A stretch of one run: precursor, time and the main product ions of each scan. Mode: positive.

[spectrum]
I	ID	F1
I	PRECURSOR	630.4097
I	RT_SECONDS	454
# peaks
<156.139, 24>
<210.152, 32>
<224.165, 53>
<228.162, 42>
<262.143, 125>
<319.223, 105>
<320.147, 25>
<335.194, 30>
<376.211, 201>
<377.172, 32>
<377.213, 89>
<391.270, 27>
<478.851, 29>
<503.311, 41>
<504.300, 55>
<516.338, 59>
<556.814, 28>
<559.235, 26>
<571.802, 27>
<591.825, 27>
<628.384, 26>
<630.407, 999>

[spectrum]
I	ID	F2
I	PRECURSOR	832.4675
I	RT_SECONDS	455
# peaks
<182.117, 66>
<240.108, 58>
<286.101, 52>
<325.105, 56>
<363.395, 50>
<495.266, 64>
<515.310, 68>
<517.239, 97>
<535.258, 182>
<548.281, 92>
<580.312, 57>
<602.303, 161>
<620.305, 251>
<621.309, 130>
<673.380, 65>
<674.366, 59>
<729.397, 191>
<730.400, 154>
<747.406, 54>
<768.839, 51>
<805.112, 53>
<832.463, 999>

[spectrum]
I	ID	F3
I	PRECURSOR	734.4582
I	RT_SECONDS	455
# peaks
<168.099, 85>
<220.129, 125>
<232.131, 73>
<236.152, 93>
<260.125, 129>
<278.182, 78>
<323.206, 77>
<352.849, 68>
<363.181, 96>
<377.231, 117>
<378.181, 135>
<396.261, 99>
<477.258, 70>
<499.384, 78>
<505.283, 73>
<623.739, 78>
<632.389, 999>
<633.388, 468>
<634.396, 111>
<653.142, 68>
<688.089, 80>
<734.457, 363>

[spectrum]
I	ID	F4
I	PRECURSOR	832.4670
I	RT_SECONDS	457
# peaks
<495.263, 28>
<535.257, 87>
<536.258, 65>
<548.284, 79>
<549.294, 38>
<551.300, 29>
<558.313, 26>
<602.307, 44>
<603.302, 41>
<620.309, 205>
<621.316, 94>
<622.309, 40>
<673.364, 37>
<707.419, 28>
<708.430, 30>
<709.438, 30>
<729.399, 274>
<730.404, 99>
<731.407, 58>
<747.406, 55>
<749.421, 30>
<832.463, 999>

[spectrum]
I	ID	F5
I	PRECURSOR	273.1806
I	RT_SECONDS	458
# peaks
<89.908, 59>
<118.948, 55>
<150.128, 54>
<151.151, 54>
<194.869, 68>
<212.205, 74>
<213.204, 55>
<229.220, 101>
<230.219, 343>
<231.082, 77>
<231.219, 101>
<247.233, 64>
<248.144, 67>
<248.235, 58>
<255.204, 61>
<271.152, 52>
<273.179, 999>

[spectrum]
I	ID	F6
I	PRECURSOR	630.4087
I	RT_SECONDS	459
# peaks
<100.113, 31>
<137.055, 31>
<210.156, 40>
<224.165, 91>
<262.144, 123>
<263.148, 52>
<276.161, 36>
<277.183, 32>
<289.163, 31>
<319.225, 43>
<343.164, 32>
<362.194, 45>
<376.207, 171>
<377.213, 79>
<409.159, 39>
<440.235, 32>
<503.308, 92>
<504.307, 37>
<548.738, 33>
<580.272, 34>
<627.278, 52>
<630.409, 999>

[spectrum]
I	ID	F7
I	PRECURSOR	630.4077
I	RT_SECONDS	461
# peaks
<155.067, 82>
<184.076, 88>
<210.144, 141>
<220.932, 103>
<223.123, 90>
<224.169, 80>
<225.071, 84>
<246.146, 80>
<256.159, 103>
<262.142, 235>
<277.164, 84>
<286.307, 90>
<331.213, 78>
<362.201, 145>
<376.209, 514>
<377.209, 111>
<485.215, 86>
<515.335, 94>
<575.072, 80>
<616.312, 99>
<628.352, 95>
<630.411, 999>

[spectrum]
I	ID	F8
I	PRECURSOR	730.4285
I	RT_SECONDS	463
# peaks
<206.078, 77>
<210.147, 88>
<262.141, 360>
<273.182, 75>
<300.898, 67>
<362.195, 118>
<380.192, 98>
<383.035, 74>
<412.915, 65>
<507.307, 72>
<507.374, 65>
<536.355, 61>
<537.112, 64>
<602.819, 62>
<616.389, 72>
<632.371, 92>
<662.034, 87>
<662.436, 999>
<662.562, 72>
<663.443, 141>
<664.443, 201>
<727.380, 62>

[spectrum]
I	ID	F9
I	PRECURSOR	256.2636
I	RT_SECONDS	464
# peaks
<102.090, 37>
<144.091, 36>
<156.078, 47>
<186.039, 40>
<187.991, 37>
<205.065, 51>
<207.165, 32>
<225.041, 32>
<225.110, 33>
<254.068, 36>
<254.258, 32>
<256.264, 999>

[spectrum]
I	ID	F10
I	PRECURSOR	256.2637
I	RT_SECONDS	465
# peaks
<98.054, 55>
<125.097, 49>
<128.116, 64>
<161.042, 50>
<207.175, 41>
<209.095, 48>
<210.121, 55>
<214.928, 58>
<256.265, 999>

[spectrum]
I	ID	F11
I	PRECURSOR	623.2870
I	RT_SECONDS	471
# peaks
<219.180, 50>
<261.108, 57>
<332.918, 46>
<348.914, 49>
<460.227, 63>
<487.248, 46>
<496.840, 64>
<505.267, 116>
<517.265, 55>
<533.249, 91>
<534.227, 82>
<534.256, 51>
<543.237, 47>
<559.232, 49>
<561.107, 51>
<561.247, 606>
<562.254, 284>
<563.255, 163>
<564.261, 98>
<573.229, 55>
<577.229, 55>
<623.284, 999>

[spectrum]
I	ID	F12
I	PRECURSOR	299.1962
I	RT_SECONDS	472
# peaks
<95.085, 76>
<97.062, 67>
<111.075, 81>
<122.936, 73>
<123.115, 64>
<150.140, 67>
<187.088, 80>
<220.208, 120>
<221.147, 62>
<231.179, 85>
<238.227, 117>
<251.100, 67>
<251.201, 76>
<252.161, 64>
<252.203, 53>
<254.769, 64>
<256.240, 73>
<258.247, 74>
<275.189, 78>
<276.177, 66>
<297.245, 55>
<299.195, 999>

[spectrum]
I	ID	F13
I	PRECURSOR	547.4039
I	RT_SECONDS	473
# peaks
<185.074, 63>
<293.179, 763>
<294.185, 268>
<295.178, 63>
<309.781, 74>
<311.191, 999>
<312.187, 190>
<313.191, 99>
<315.186, 69>
<316.094, 65>
<329.200, 171>
<330.200, 145>
<424.695, 68>
<433.217, 66>
<460.250, 83>
<461.192, 74>
<506.236, 63>
<521.267, 59>
<545.361, 86>
<545.402, 163>
<545.462, 60>
<547.403, 242>

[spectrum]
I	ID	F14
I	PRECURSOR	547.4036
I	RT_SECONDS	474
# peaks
<119.089, 60>
<171.147, 86>
<221.055, 68>
<221.218, 62>
<280.334, 90>
<293.178, 816>
<294.181, 152>
<295.208, 90>
<311.190, 999>
<312.197, 134>
<312.318, 69>
<313.199, 63>
<317.159, 63>
<329.199, 199>
<330.206, 148>
<461.188, 65>
<475.218, 63>
<505.148, 74>
<510.314, 74>
<545.360, 106>
<545.407, 108>
<547.402, 146>

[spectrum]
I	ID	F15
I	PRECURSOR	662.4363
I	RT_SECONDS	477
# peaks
<210.150, 28>
<232.131, 8>
<253.102, 22>
<254.107, 11>
<262.142, 89>
<263.144, 12>
<362.194, 123>
<363.196, 22>
<364.197, 8>
<380.205, 33>
<381.206, 12>
<408.235, 113>
<409.240, 22>
<489.295, 33>
<490.297, 11>
<507.309, 11>
<535.335, 16>
<537.341, 7>
<548.369, 8>
<616.393, 18>
<660.415, 15>
<662.436, 999>

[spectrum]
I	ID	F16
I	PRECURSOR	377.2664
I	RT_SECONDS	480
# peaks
<91.053, 75>
<104.919, 71>
<121.070, 105>
<134.107, 68>
<171.119, 87>
<187.148, 71>
<205.190, 71>
<215.181, 75>
<233.192, 80>
<245.159, 71>
<255.217, 87>
<267.179, 70>
<293.176, 131>
<294.204, 70>
<299.195, 73>
<311.185, 144>
<313.033, 85>
<315.238, 78>
<329.247, 134>
<357.189, 88>
<375.261, 93>
<377.267, 999>

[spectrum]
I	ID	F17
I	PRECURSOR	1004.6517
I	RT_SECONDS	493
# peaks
<156.130, 74>
<165.093, 93>
<210.148, 127>
<250.144, 83>
<279.152, 87>
<314.182, 77>
<324.923, 81>
<387.245, 74>
<395.249, 123>
<446.286, 85>
<505.284, 81>
<593.008, 87>
<632.390, 999>
<633.391, 461>
<681.024, 91>
<800.929, 87>
<906.970, 76>
<928.998, 79>
<937.224, 81>
<948.695, 83>
<997.095, 83>
<1004.646, 270>

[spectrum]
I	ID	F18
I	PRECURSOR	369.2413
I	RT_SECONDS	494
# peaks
<111.082, 35>
<121.098, 31>
<157.099, 30>
<189.166, 32>
<212.133, 35>
<228.948, 34>
<249.136, 38>
<251.122, 34>
<254.099, 37>
<258.285, 33>
<281.144, 32>
<289.177, 30>
<293.243, 37>
<294.249, 32>
<299.196, 51>
<308.147, 30>
<317.194, 40>
<347.231, 44>
<366.396, 30>
<367.143, 31>
<367.255, 33>
<369.241, 999>

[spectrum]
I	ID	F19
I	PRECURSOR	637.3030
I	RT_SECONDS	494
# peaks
<149.064, 89>
<210.150, 89>
<225.077, 132>
<226.953, 178>
<287.173, 97>
<352.174, 130>
<362.923, 115>
<385.286, 115>
<430.906, 158>
<432.846, 97>
<443.176, 103>
<455.181, 97>
<474.251, 113>
<517.247, 270>
<533.259, 152>
<534.263, 122>
<547.273, 93>
<561.248, 878>
<562.252, 442>
<563.266, 109>
<634.413, 182>
<637.301, 999>

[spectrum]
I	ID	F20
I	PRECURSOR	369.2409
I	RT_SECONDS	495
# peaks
<145.101, 47>
<158.965, 43>
<183.170, 39>
<257.176, 38>
<261.262, 40>
<266.864, 50>
<270.269, 44>
<283.864, 43>
<293.246, 47>
<299.191, 58>
<299.223, 54>
<315.326, 62>
<348.661, 72>
<348.873, 40>
<350.115, 60>
<367.221, 58>
<367.261, 56>
<369.241, 999>

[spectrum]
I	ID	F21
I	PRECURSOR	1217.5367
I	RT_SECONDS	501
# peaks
<226.947, 46>
<368.196, 46>
<531.243, 51>
<570.223, 41>
<591.254, 59>
<608.859, 39>
<609.270, 999>
<610.275, 311>
<610.354, 97>
<611.277, 120>
<612.292, 41>
<630.814, 54>
<631.244, 48>
<721.201, 40>
<765.203, 39>
<850.711, 40>
<936.236, 39>
<1061.509, 41>
<1145.790, 41>
<1166.131, 51>
<1188.990, 46>
<1217.531, 43>

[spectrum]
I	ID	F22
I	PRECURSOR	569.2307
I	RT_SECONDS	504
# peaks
<226.953, 242>
<227.946, 54>
<294.945, 49>
<301.240, 59>
<362.924, 105>
<375.237, 57>
<398.185, 51>
<398.285, 51>
<423.190, 59>
<437.179, 54>
<467.758, 51>
<502.851, 49>
<530.100, 55>
<567.287, 61>
<567.339, 72>
<567.393, 52>
<569.227, 999>

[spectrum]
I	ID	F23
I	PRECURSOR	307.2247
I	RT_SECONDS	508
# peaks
<108.135, 76>
<119.089, 78>
<124.088, 54>
<125.010, 58>
<128.964, 49>
<131.100, 74>
<135.114, 53>
<165.158, 62>
<181.117, 76>
<212.188, 54>
<220.944, 57>
<225.130, 61>
<251.239, 53>
<277.913, 78>
<282.895, 60>
<305.161, 169>
<305.208, 68>
<305.249, 57>
<307.222, 999>

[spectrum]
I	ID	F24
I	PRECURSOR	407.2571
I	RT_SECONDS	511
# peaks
<119.087, 58>
<139.007, 62>
<215.173, 76>
<238.121, 90>
<251.173, 61>
<274.179, 67>
<304.072, 75>
<308.223, 47>
<329.244, 156>
<341.819, 59>
<343.271, 47>
<359.672, 62>
<405.283, 56>
<407.254, 999>

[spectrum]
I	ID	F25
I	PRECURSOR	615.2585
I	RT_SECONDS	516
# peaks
<183.065, 69>
<281.110, 61>
<315.113, 82>
<355.847, 61>
<356.174, 72>
<365.181, 71>
<367.730, 63>
<391.275, 66>
<414.141, 61>
<462.248, 90>
<497.762, 58>
<517.239, 65>
<524.205, 124>
<539.241, 999>
<540.241, 299>
<541.252, 131>
<544.336, 61>
<565.759, 72>
<583.227, 102>
<584.235, 79>
<584.903, 68>
<615.254, 455>

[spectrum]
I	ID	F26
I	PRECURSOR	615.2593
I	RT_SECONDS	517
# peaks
<210.146, 45>
<228.912, 43>
<301.261, 44>
<362.186, 62>
<363.191, 43>
<490.062, 50>
<510.213, 151>
<511.204, 110>
<524.208, 79>
<524.235, 70>
<525.483, 49>
<537.234, 45>
<539.240, 999>
<540.245, 372>
<541.243, 101>
<541.489, 51>
<542.247, 52>
<542.731, 48>
<583.234, 110>
<593.284, 66>
<594.278, 50>
<615.258, 479>

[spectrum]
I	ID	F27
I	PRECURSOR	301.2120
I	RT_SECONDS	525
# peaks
<128.152, 62>
<133.115, 93>
<164.156, 56>
<186.150, 64>
<239.237, 47>
<240.233, 82>
<245.228, 60>
<256.235, 47>
<257.247, 253>
<258.251, 631>
<259.264, 69>
<260.275, 53>
<275.258, 55>
<276.260, 133>
<276.289, 53>
<301.212, 999>

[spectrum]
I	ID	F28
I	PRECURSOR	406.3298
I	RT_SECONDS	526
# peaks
<93.068, 42>
<135.051, 40>
<142.105, 47>
<160.810, 58>
<191.106, 54>
<237.115, 53>
<245.162, 47>
<250.180, 39>
<251.176, 39>
<276.227, 42>
<279.218, 40>
<281.224, 46>
<333.252, 49>
<335.240, 40>
<355.029, 49>
<357.291, 38>
<361.225, 36>
<365.303, 36>
<366.247, 36>
<388.319, 43>
<403.298, 68>
<406.329, 999>

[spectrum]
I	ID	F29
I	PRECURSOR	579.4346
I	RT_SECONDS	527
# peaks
<109.100, 56>
<186.120, 69>
<207.174, 59>
<239.237, 75>
<289.684, 76>
<301.172, 113>
<301.211, 999>
<302.215, 151>
<327.219, 70>
<444.228, 56>
<445.223, 63>
<465.197, 56>
<503.267, 92>
<516.823, 82>
<577.236, 58>
<577.379, 44>
<579.432, 795>

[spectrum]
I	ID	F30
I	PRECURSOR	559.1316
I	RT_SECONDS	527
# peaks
<217.198, 22>
<239.237, 24>
<245.767, 24>
<275.717, 23>
<292.257, 30>
<299.071, 25>
<301.211, 999>
<301.306, 27>
<302.216, 329>
<303.233, 27>
<305.167, 22>
<342.239, 38>
<391.258, 21>
<462.346, 22>
<521.316, 22>
<521.360, 23>
<556.862, 27>
<559.131, 279>

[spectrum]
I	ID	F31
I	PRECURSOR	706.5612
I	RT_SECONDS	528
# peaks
<113.058, 86>
<142.122, 76>
<182.062, 78>
<191.098, 85>
<226.950, 78>
<236.149, 150>
<301.212, 78>
<334.310, 85>
<341.272, 79>
<391.282, 88>
<423.243, 86>
<456.374, 83>
<472.357, 83>
<525.314, 99>
<580.228, 79>
<604.510, 113>
<619.492, 586>
<620.491, 305>
<621.492, 169>
<632.528, 325>
<633.528, 120>
<706.560, 999>

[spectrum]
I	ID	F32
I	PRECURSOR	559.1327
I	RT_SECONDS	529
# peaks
<168.091, 43>
<192.078, 46>
<226.060, 39>
<226.950, 40>
<261.818, 40>
<282.052, 45>
<301.060, 39>
<301.211, 999>
<301.674, 47>
<302.217, 240>
<303.222, 68>
<304.208, 49>
<307.172, 39>
<319.175, 41>
<319.215, 45>
<320.282, 41>
<340.220, 49>
<422.711, 42>
<462.346, 49>
<479.292, 52>
<557.341, 42>
<559.130, 294>

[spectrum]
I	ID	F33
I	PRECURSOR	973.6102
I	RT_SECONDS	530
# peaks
<100.110, 24>
<182.153, 89>
<210.149, 140>
<211.153, 32>
<301.216, 23>
<301.250, 15>
<383.290, 287>
<384.293, 48>
<385.292, 17>
<461.333, 19>
<478.238, 21>
<521.363, 23>
<589.318, 33>
<591.327, 34>
<592.327, 17>
<603.498, 14>
<632.402, 14>
<780.482, 18>
<971.591, 190>
<971.786, 15>
<972.102, 14>
<973.607, 999>

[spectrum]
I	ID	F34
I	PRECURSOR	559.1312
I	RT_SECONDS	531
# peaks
<151.041, 42>
<268.136, 50>
<300.846, 43>
<301.211, 999>
<302.218, 189>
<303.219, 92>
<319.224, 30>
<342.331, 41>
<377.241, 42>
<417.831, 46>
<432.862, 41>
<450.361, 54>
<493.080, 42>
<495.359, 42>
<521.371, 41>
<555.327, 40>
<557.356, 43>
<557.449, 44>
<559.131, 172>

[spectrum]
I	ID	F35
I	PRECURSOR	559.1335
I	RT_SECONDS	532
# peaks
<301.210, 999>
<302.212, 266>
<304.820, 53>
<320.226, 54>
<357.803, 66>
<441.381, 57>
<490.319, 46>
<495.077, 56>
<519.252, 48>
<521.348, 30>
<556.240, 42>
<557.247, 109>
<557.406, 40>
<559.141, 99>

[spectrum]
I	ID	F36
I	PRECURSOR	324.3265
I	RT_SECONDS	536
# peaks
<111.117, 72>
<156.174, 78>
<190.125, 67>
<191.183, 65>
<226.216, 82>
<237.219, 77>
<247.104, 78>
<269.708, 42>
<324.326, 999>

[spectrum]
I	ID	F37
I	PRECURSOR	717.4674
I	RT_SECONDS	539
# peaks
<142.946, 72>
<158.968, 75>
<182.155, 196>
<183.155, 81>
<184.078, 72>
<186.131, 93>
<209.201, 81>
<331.264, 77>
<359.264, 89>
<383.299, 163>
<405.271, 82>
<435.180, 72>
<439.204, 74>
<489.313, 79>
<539.134, 75>
<561.229, 84>
<562.880, 93>
<569.182, 77>
<648.345, 79>
<662.945, 88>
<704.428, 74>
<717.468, 999>

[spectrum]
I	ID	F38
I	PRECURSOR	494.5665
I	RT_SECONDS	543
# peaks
<171.111, 12>
<226.953, 33>
<227.019, 15>
<242.292, 14>
<270.311, 13>
<271.320, 11>
<272.078, 11>
<273.070, 12>
<288.920, 31>
<299.199, 13>
<301.209, 23>
<340.698, 16>
<362.922, 11>
<377.357, 15>
<381.305, 12>
<400.302, 13>
<401.298, 12>
<409.283, 11>
<424.362, 11>
<428.975, 14>
<455.079, 15>
<494.565, 999>

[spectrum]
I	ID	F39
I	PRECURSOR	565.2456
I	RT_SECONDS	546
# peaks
<226.954, 70>
<266.834, 67>
<283.149, 73>
<386.943, 78>
<405.211, 71>
<452.218, 98>
<462.229, 68>
<463.168, 113>
<477.202, 75>
<477.233, 79>
<477.265, 90>
<479.213, 71>
<481.259, 82>
<486.231, 71>
<492.213, 157>
<493.267, 122>
<503.246, 249>
<507.243, 68>
<521.260, 111>
<522.262, 140>
<537.255, 116>
<565.247, 999>

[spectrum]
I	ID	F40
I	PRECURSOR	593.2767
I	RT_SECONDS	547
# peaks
<163.082, 114>
<235.133, 100>
<263.120, 92>
<322.212, 84>
<337.205, 86>
<388.857, 80>
<411.028, 84>
<415.332, 92>
<425.425, 82>
<456.834, 86>
<463.228, 90>
<477.257, 82>
<478.251, 78>
<489.295, 80>
<507.234, 84>
<533.253, 355>
<535.236, 80>
<579.279, 86>
<589.410, 78>
<590.388, 159>
<590.480, 82>
<593.275, 999>

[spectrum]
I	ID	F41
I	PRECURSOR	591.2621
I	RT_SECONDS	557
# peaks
<210.155, 96>
<333.931, 59>
<388.875, 50>
<406.232, 50>
<434.241, 56>
<446.167, 50>
<459.224, 59>
<476.226, 77>
<485.238, 169>
<486.205, 90>
<487.195, 50>
<503.232, 52>
<515.239, 96>
<518.221, 74>
<519.259, 56>
<521.359, 118>
<531.238, 74>
<532.242, 115>
<549.274, 52>
<559.225, 146>
<589.394, 105>
<591.259, 999>

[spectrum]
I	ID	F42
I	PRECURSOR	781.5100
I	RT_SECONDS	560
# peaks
<199.052, 40>
<226.953, 40>
<315.107, 71>
<373.105, 36>
<413.218, 65>
<457.196, 37>
<484.217, 37>
<487.380, 62>
<495.289, 115>
<496.293, 73>
<509.271, 62>
<527.278, 37>
<542.304, 52>
<567.314, 112>
<568.316, 50>
<569.318, 36>
<581.342, 45>
<609.353, 71>
<623.370, 73>
<665.422, 38>
<707.434, 40>
<781.507, 999>

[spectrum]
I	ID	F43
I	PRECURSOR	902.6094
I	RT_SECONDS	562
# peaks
<158.968, 94>
<181.035, 88>
<210.145, 88>
<226.951, 139>
<234.154, 86>
<260.126, 145>
<268.153, 98>
<360.177, 124>
<364.129, 88>
<378.207, 86>
<426.147, 103>
<456.264, 98>
<465.240, 98>
<505.284, 186>
<536.259, 107>
<602.403, 90>
<618.367, 193>
<632.388, 999>
<633.398, 330>
<650.364, 90>
<689.365, 101>
<902.604, 607>

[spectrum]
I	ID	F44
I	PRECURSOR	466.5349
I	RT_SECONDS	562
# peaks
<151.147, 63>
<158.968, 60>
<168.016, 71>
<214.246, 60>
<264.919, 54>
<281.071, 78>
<313.149, 55>
<325.185, 85>
<353.269, 75>
<381.221, 57>
<441.271, 65>
<464.358, 55>
<466.533, 999>

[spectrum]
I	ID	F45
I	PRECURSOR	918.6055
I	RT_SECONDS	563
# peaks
<210.147, 39>
<234.145, 24>
<260.125, 29>
<278.137, 35>
<363.186, 24>
<378.194, 24>
<395.250, 42>
<505.288, 38>
<632.387, 999>
<633.391, 372>
<634.395, 77>
<782.499, 27>
<918.602, 655>

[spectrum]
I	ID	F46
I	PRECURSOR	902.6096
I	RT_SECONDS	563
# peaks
<158.966, 61>
<168.106, 55>
<206.166, 58>
<210.143, 91>
<211.151, 68>
<226.948, 65>
<235.157, 58>
<239.055, 54>
<260.128, 88>
<378.196, 92>
<476.277, 56>
<505.284, 156>
<619.359, 56>
<632.387, 999>
<632.521, 62>
<633.392, 320>
<633.491, 55>
<634.390, 124>
<767.389, 62>
<831.235, 84>
<900.593, 121>
<902.605, 430>

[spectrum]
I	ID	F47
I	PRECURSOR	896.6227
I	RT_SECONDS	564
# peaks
<144.849, 82>
<154.119, 84>
<157.143, 95>
<158.962, 166>
<178.090, 107>
<181.131, 101>
<210.148, 999>
<226.959, 99>
<260.121, 97>
<352.801, 103>
<354.193, 101>
<363.196, 97>
<401.267, 204>
<483.212, 84>
<611.406, 88>
<614.361, 107>
<632.383, 783>
<633.391, 117>
<687.473, 171>
<688.732, 90>
<757.924, 86>
<896.635, 103>

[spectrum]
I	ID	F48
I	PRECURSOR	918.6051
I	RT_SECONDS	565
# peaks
<226.952, 29>
<250.143, 21>
<260.125, 35>
<278.139, 42>
<378.186, 38>
<395.251, 41>
<490.293, 43>
<505.284, 51>
<632.387, 999>
<633.390, 325>
<634.395, 75>
<635.403, 21>
<781.495, 25>
<782.513, 21>
<918.602, 529>

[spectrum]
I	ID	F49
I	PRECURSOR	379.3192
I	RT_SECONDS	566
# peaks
<145.943, 71>
<157.099, 68>
<185.109, 78>
<211.241, 73>
<214.042, 77>
<217.154, 71>
<220.960, 68>
<309.885, 78>
<314.175, 68>
<317.280, 75>
<363.305, 62>
<377.247, 68>
<377.319, 150>
<379.318, 999>

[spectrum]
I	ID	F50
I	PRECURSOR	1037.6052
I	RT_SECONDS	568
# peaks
<158.962, 104>
<196.093, 74>
<258.144, 65>
<263.143, 69>
<335.264, 65>
<362.918, 69>
<385.238, 62>
<430.926, 70>
<445.260, 69>
<480.290, 90>
<482.211, 67>
<483.199, 72>
<500.225, 109>
<501.230, 75>
<581.307, 106>
<727.375, 64>
<800.438, 74>
<815.918, 74>
<854.465, 101>
<991.579, 139>
<997.577, 84>
<1037.601, 999>

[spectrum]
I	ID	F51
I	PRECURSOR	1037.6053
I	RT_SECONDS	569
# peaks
<158.970, 91>
<226.950, 123>
<294.941, 105>
<362.925, 75>
<460.226, 64>
<482.213, 93>
<484.223, 80>
<500.229, 213>
<501.227, 90>
<561.289, 79>
<563.735, 75>
<600.276, 111>
<727.402, 71>
<765.497, 83>
<855.489, 68>
<991.590, 120>
<991.665, 75>
<992.584, 77>
<993.601, 141>
<997.569, 64>
<1007.199, 69>
<1037.601, 999>

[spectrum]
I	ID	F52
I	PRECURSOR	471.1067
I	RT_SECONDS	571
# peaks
<116.052, 193>
<118.049, 131>
<128.157, 117>
<172.116, 651>
<216.925, 125>
<266.866, 119>
<269.036, 112>
<270.020, 127>
<284.014, 74>
<286.036, 174>
<288.032, 55>
<307.839, 85>
<315.128, 85>
<350.834, 83>
<395.166, 59>
<405.250, 123>
<417.184, 81>
<468.375, 112>
<468.426, 85>
<468.545, 161>
<469.534, 74>
<471.105, 999>

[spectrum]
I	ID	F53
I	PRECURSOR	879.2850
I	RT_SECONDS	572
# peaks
<101.123, 21>
<116.053, 53>
<128.141, 26>
<172.116, 230>
<173.116, 58>
<226.952, 26>
<268.031, 33>
<286.035, 47>
<288.034, 27>
<471.105, 999>
<472.105, 324>
<472.181, 22>
<473.103, 657>
<473.175, 47>
<474.105, 135>
<475.100, 127>
<497.727, 20>

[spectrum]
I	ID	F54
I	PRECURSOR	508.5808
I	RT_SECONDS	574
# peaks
<150.081, 73>
<161.085, 73>
<172.109, 77>
<226.952, 75>
<227.150, 77>
<238.926, 69>
<256.292, 67>
<271.323, 108>
<362.937, 75>
<371.165, 71>
<374.224, 104>
<451.282, 92>
<471.105, 258>
<506.570, 108>
<508.579, 999>

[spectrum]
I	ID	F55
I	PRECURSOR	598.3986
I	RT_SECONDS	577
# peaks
<95.111, 77>
<133.090, 67>
<158.966, 55>
<171.119, 77>
<210.158, 71>
<226.958, 119>
<230.070, 56>
<362.937, 75>
<369.844, 56>
<416.246, 59>
<430.919, 64>
<461.231, 82>
<472.212, 61>
<538.253, 61>
<549.247, 63>
<562.359, 59>
<587.394, 56>
<587.920, 66>
<591.821, 72>
<595.923, 69>
<596.588, 106>
<598.398, 999>

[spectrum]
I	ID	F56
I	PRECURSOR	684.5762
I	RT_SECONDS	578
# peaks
<75.035, 88>
<117.093, 82>
<158.963, 72>
<226.951, 117>
<236.149, 175>
<237.136, 68>
<277.183, 78>
<353.145, 68>
<360.325, 68>
<416.876, 68>
<443.092, 80>
<446.347, 206>
<450.813, 68>
<456.356, 68>
<474.379, 174>
<538.705, 69>
<660.325, 68>
<662.362, 68>
<669.538, 74>
<676.409, 78>
<681.464, 69>
<684.577, 999>

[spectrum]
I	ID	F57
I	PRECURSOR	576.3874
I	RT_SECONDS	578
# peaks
<102.072, 102>
<188.110, 77>
<219.103, 77>
<223.155, 90>
<239.098, 94>
<252.964, 77>
<288.923, 77>
<306.897, 75>
<312.237, 82>
<313.276, 82>
<497.128, 84>
<506.321, 73>
<507.121, 94>
<533.033, 107>
<541.850, 98>
<542.277, 77>
<573.407, 94>
<573.888, 88>
<574.326, 67>
<574.413, 184>
<576.381, 999>

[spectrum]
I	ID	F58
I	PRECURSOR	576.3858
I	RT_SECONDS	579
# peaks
<111.126, 90>
<173.001, 79>
<194.983, 71>
<204.171, 100>
<226.952, 128>
<236.144, 83>
<290.257, 110>
<386.849, 75>
<427.339, 75>
<436.863, 73>
<442.878, 81>
<448.264, 83>
<509.293, 85>
<541.345, 94>
<554.192, 71>
<573.030, 90>
<573.405, 100>
<573.894, 96>
<574.390, 149>
<576.385, 999>

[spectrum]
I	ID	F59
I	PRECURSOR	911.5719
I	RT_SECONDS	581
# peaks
<117.136, 36>
<158.960, 43>
<200.169, 38>
<253.879, 36>
<284.098, 39>
<292.230, 30>
<330.126, 28>
<399.274, 34>
<447.787, 35>
<489.220, 29>
<513.302, 91>
<514.706, 29>
<536.179, 36>
<569.395, 30>
<614.390, 30>
<618.367, 29>
<647.452, 30>
<658.350, 53>
<659.280, 29>
<798.731, 35>
<908.658, 29>
<911.567, 999>

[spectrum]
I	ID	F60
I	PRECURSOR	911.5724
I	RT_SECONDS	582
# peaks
<158.962, 21>
<200.955, 32>
<226.951, 65>
<230.084, 21>
<285.176, 25>
<311.256, 29>
<330.282, 22>
<363.919, 37>
<420.181, 22>
<446.327, 21>
<513.307, 47>
<567.834, 25>
<575.834, 21>
<649.277, 22>
<703.856, 25>
<707.557, 30>
<774.534, 22>
<791.649, 21>
<842.018, 22>
<845.736, 22>
<908.559, 24>
<911.567, 999>

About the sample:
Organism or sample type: Cyanobacteria
Mass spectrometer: maXis
Preparation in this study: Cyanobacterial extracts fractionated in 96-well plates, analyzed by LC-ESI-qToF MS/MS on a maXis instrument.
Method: LC-ESI-qToF MS/MS, maXis
Study: Cyanobacteria
MassIVE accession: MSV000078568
